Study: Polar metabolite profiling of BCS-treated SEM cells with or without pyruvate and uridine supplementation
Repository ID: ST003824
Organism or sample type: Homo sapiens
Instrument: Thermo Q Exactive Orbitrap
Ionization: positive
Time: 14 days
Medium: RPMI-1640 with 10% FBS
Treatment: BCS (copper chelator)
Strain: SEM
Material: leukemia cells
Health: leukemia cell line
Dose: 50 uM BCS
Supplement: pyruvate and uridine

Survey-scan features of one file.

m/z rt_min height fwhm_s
258.169 6.49 3.9e4 9
222.097 6.51 1.9e5 24
204.086 6.51 1.5e5 61
141.066 6.51 1.3e5 17
186.076 6.51 8.7e4 21
184.108 6.51 5.8e4 41
178.086 6.51 4.9e4 13
336.325 6.51 4.4e4 24
685.196 6.51 3.9e4 45
112.050 6.54 2.5e5 18
244.092 6.54 2.4e5 16
438.377 6.54 4.7e4 53
173.064 6.54 3.8e4 18
444.377 6.56 1.8e5 112
461.357 6.56 1.3e5 68
159.076 6.56 9.6e4 20
203.062 6.56 3.7e4 6
195.138 6.59 4.4e4 36
281.139 6.59 3.8e4 32
118.122 6.61 1.7e5 20
124.024 6.61 6.1e4 22
375.006 6.64 1.4e5 45
232.081 6.64 1.2e5 29
282.119 6.64 1.1e5 12
424.943 6.64 5.9e4 33
302.242 6.64 4.2e4 38
215.138 6.64 3.6e4 15
178.122 6.66 4.9e5 21
90.091 6.66 3.0e5 20
191.102 6.66 5.1e4 8
293.040 6.66 4.1e4 18
321.015 6.66 3.9e4 12
436.930 6.66 3.7e4 9
165.087 6.69 3.1e5 9
247.092 6.69 2.4e5 9
249.108 6.69 2.1e5 6
275.087 6.69 1.3e5 11
410.071 6.69 1.3e5 5
166.071 6.69 9.0e4 17
344.226 6.69 5.2e4 38
150.112 6.69 4.8e4 57
189.087 6.69 4.7e4 27
218.175 6.69 4.4e4 9
373.998 6.69 3.8e4 21
210.112 6.69 3.7e4 9
203.175 6.71 1.3e5 69
146.045 6.71 7.2e4 23
198.112 6.71 3.7e4 36
126.091 6.71 3.6e4 27
359.011 6.74 2.3e5 38
408.969 6.74 1.6e5 38
304.050 6.74 1.5e5 41
372.990 6.74 9.9e4 27
204.134 6.74 8.4e4 18
263.041 6.74 4.9e4 47
189.993 6.74 4.4e4 26
166.107 6.74 3.6e4 17
145.072 6.76 1.3e5 12
228.097 6.76 6.7e4 50
161.165 6.79 5.8e5 29
205.104 6.79 3.0e5 12
173.165 6.79 1.9e5 12
345.085 6.79 1.8e5 32
134.081 6.79 1.2e5 20
133.072 6.79 1.0e5 14
227.086 6.81 2.5e5 14
124.024 6.81 8.5e4 17
261.120 6.81 5.3e4 23
159.149 6.86 8.5e4 12
162.168 6.86 4.6e4 29
284.196 6.86 3.7e4 39
148.097 6.89 2.4e5 20
299.111 6.89 4.8e4 39
279.014 6.89 3.7e4 11
300.068 6.94 9.6e4 15
380.993 6.94 5.0e4 17
141.138 6.94 4.3e4 26
202.017 6.94 4.1e4 30
130.086 6.97 1.9e5 24
176.139 6.97 1.5e5 23
210.100 6.97 5.8e4 41
112.099 6.97 4.4e4 11
214.143 6.99 4.1e5 12
214.032 6.99 1.3e5 32
174.204 6.99 1.0e5 74
202.118 6.99 5.4e4 30
286.248 6.99 4.8e4 39
374.985 6.99 4.6e4 32
232.042 7.02 2.0e5 27
167.048 7.02 9.9e4 32
166.122 7.02 6.7e4 9
142.122 7.02 6.3e4 149
174.997 7.02 6.2e4 18
142.035 7.02 6.0e4 23
143.154 7.02 4.4e4 18
120.061 7.02 4.3e4 14
158.165 7.02 4.0e4 20
206.077 7.04 1.2e5 36
440.941 7.04 1.1e5 71
103.039 7.04 1.1e5 20
